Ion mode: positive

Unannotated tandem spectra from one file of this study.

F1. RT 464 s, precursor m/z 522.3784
67.054 40 / 81.070 43 / 82.065 43 / 93.070 32 / 94.065 100 / 105.070 38 / 109.101 48 / 220.133 71 / 504.405 45

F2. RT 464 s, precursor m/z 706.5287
704.522 100 / 706.529 11

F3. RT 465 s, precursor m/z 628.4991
628.499 100

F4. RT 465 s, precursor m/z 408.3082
81.019 100 / 250.178 90

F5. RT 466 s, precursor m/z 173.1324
173.132 100

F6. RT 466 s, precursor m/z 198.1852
198.185 100

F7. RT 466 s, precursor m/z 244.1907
209.154 58 / 244.191 100

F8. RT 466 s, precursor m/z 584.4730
584.473 100

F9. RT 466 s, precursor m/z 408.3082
81.019 57 / 221.175 78 / 250.178 100 / 266.173 36

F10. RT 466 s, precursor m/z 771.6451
81.070 98 / 95.086 100 / 173.132 96 / 228.196 74 / 244.191 97

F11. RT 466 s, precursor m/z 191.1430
191.143 100

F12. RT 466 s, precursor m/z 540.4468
540.447 100

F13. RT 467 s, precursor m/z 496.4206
496.421 100

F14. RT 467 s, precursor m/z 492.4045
492.405 100

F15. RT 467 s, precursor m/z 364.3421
364.342 100

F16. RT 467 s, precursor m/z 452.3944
408.368 100 / 409.372 24 / 410.374 3 / 452.394 87

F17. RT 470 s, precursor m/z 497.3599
497.360 100

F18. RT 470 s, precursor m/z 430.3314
430.332 100

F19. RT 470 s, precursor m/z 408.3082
81.019 68 / 221.175 82 / 250.178 100

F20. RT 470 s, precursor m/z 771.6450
771.645 100

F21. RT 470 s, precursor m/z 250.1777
245.175 34 / 250.178 100

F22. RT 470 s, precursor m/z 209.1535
209.154 100

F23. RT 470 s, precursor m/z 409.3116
408.308 100 / 409.312 25

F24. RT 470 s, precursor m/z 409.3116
81.019 100 / 94.026 41 / 251.182 52

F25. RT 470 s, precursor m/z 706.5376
706.538 100

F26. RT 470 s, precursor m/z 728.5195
728.520 100

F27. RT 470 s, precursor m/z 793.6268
221.175 100 / 250.178 97

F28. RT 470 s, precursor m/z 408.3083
81.019 69 / 221.175 80 / 250.178 100

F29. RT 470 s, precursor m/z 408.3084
81.019 71 / 221.175 88 / 250.178 100

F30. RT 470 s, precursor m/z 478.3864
53.155 5 / 478.390 100

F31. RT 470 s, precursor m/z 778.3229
778.323 100

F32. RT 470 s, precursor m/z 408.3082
81.019 65 / 221.175 88 / 250.178 100 / 266.173 33

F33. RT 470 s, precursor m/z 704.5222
704.522 100

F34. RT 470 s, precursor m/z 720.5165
86.096 8 / 184.074 100 / 702.507 31 / 720.519 42

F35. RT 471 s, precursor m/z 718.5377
718.538 100

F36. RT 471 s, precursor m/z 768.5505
768.550 100

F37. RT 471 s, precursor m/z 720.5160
580.397 100 / 581.400 33 / 582.403 6 / 720.517 54

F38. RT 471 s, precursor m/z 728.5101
669.439 57 / 728.513 100

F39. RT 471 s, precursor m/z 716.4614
716.462 100

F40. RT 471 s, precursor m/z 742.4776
742.479 100

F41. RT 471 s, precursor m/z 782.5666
782.566 100

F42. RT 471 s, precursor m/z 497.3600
55.262 4 / 497.358 100

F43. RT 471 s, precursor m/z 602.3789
602.379 100

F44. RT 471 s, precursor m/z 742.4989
559.433 23 / 683.425 25 / 742.498 100

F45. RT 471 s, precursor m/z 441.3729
439.378 22 / 441.373 100

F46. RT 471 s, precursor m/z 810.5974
810.597 100

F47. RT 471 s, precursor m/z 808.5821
808.582 100

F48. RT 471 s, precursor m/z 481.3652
53.485 5 / 481.365 100

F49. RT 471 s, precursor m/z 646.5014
646.501 100

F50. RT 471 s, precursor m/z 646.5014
71.834 5 / 646.502 100

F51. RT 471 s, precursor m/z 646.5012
71.834 5 / 646.502 100

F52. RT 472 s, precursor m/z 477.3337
53.037 3 / 477.340 100

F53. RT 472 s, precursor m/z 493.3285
393.239 17 / 461.302 23 / 475.318 21 / 493.328 100

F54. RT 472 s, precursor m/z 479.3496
477.355 86 / 479.349 100

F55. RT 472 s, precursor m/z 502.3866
55.821 5 / 502.387 100

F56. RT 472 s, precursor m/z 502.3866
502.387 100

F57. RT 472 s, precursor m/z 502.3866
55.821 5 / 502.387 100

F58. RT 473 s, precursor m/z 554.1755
223.064 34 / 285.010 18 / 355.070 40 / 371.102 100

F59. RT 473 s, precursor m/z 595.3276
595.328 100

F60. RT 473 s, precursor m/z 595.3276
66.148 5 / 567.296 10 / 595.327 100

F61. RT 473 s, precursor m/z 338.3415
69.070 55 / 338.342 100

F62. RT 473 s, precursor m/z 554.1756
223.064 40 / 355.070 41 / 371.101 100

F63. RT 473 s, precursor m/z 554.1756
554.176 100

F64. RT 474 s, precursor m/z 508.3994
508.399 100

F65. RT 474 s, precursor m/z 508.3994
81.070 100 / 93.070 40 / 95.086 46 / 508.395 54

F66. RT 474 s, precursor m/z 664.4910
523.472 100 / 664.490 27

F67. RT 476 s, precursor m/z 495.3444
55.038 5 / 495.343 100

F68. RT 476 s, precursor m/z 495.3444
55.039 5 / 495.343 100

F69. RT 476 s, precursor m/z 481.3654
481.365 100

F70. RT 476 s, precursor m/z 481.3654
53.485 5 / 481.365 100

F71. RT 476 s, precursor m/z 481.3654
53.485 4 / 481.366 100

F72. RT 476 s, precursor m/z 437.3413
109.101 14 / 149.096 30 / 419.331 20 / 437.346 100

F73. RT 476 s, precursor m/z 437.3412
436.340 4 / 437.341 100

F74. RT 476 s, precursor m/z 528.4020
58.712 5 / 528.402 100

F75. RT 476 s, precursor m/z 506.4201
506.420 100

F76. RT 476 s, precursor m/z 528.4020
58.712 5 / 528.402 100

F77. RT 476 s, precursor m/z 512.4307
512.431 100

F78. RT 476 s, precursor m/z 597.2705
597.270 100

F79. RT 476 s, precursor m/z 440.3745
440.374 100

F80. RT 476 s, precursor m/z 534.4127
534.413 100

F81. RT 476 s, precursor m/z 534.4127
59.380 5 / 534.413 100

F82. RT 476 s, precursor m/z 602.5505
588.498 100 / 589.502 43 / 590.502 9 / 602.551 62

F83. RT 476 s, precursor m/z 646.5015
71.834 4 / 646.497 100

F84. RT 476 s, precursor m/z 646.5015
71.834 4 / 646.500 100

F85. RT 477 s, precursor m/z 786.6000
786.600 100

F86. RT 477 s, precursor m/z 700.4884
700.488 100

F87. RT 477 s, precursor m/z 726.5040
726.504 100

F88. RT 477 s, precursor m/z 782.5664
782.566 100

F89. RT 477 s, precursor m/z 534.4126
59.380 5 / 534.413 100

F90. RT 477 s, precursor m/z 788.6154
788.615 100

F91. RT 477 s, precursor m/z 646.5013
71.834 5 / 646.501 100

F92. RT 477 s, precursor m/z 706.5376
706.538 100

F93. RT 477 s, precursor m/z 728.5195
728.520 100

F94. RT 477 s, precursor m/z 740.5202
740.521 100

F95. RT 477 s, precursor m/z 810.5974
810.598 100

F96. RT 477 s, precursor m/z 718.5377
718.537 100

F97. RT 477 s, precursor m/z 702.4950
700.488 100 / 702.495 10

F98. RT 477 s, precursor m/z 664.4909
664.491 100

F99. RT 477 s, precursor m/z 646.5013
71.834 5 / 462.355 2 / 646.501 100

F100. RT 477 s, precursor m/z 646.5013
71.834 5 / 462.355 4 / 646.501 100

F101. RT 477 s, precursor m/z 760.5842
760.584 100

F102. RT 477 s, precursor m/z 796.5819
796.581 100

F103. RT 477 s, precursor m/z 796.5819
88.510 5 / 796.582 100

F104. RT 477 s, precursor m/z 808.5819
808.582 100

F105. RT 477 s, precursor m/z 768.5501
768.550 100

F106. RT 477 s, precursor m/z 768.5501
85.396 5 / 192.040 5 / 768.555 100

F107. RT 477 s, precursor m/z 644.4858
71.610 5 / 644.486 100

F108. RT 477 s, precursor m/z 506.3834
81.045 8 / 202.078 100 / 203.081 14 / 400.342 7 / 437.341 11 / 455.352 7 / 477.334 7 / 490.388 8 / 495.345 8 / 506.383 8

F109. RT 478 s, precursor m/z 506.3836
204.138 19 / 488.409 24 / 506.382 100

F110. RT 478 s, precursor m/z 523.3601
523.360 100

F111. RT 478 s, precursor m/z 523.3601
58.151 5 / 523.360 100

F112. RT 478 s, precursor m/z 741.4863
740.483 100 / 741.486 43

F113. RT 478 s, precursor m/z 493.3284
491.333 16 / 493.328 100

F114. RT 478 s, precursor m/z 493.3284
461.303 43 / 475.317 22 / 493.327 100

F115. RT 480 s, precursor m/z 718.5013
718.501 100

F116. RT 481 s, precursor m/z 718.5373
86.096 16 / 170.058 24 / 184.074 62 / 422.267 23 / 549.488 100 / 577.519 77 / 718.547 93

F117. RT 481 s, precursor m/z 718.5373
86.096 18 / 170.058 21 / 184.073 73 / 422.267 27 / 549.488 87 / 577.518 87 / 718.545 100

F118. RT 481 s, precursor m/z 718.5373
170.058 14 / 184.073 50 / 422.266 16 / 549.488 63 / 577.518 100 / 718.544 86
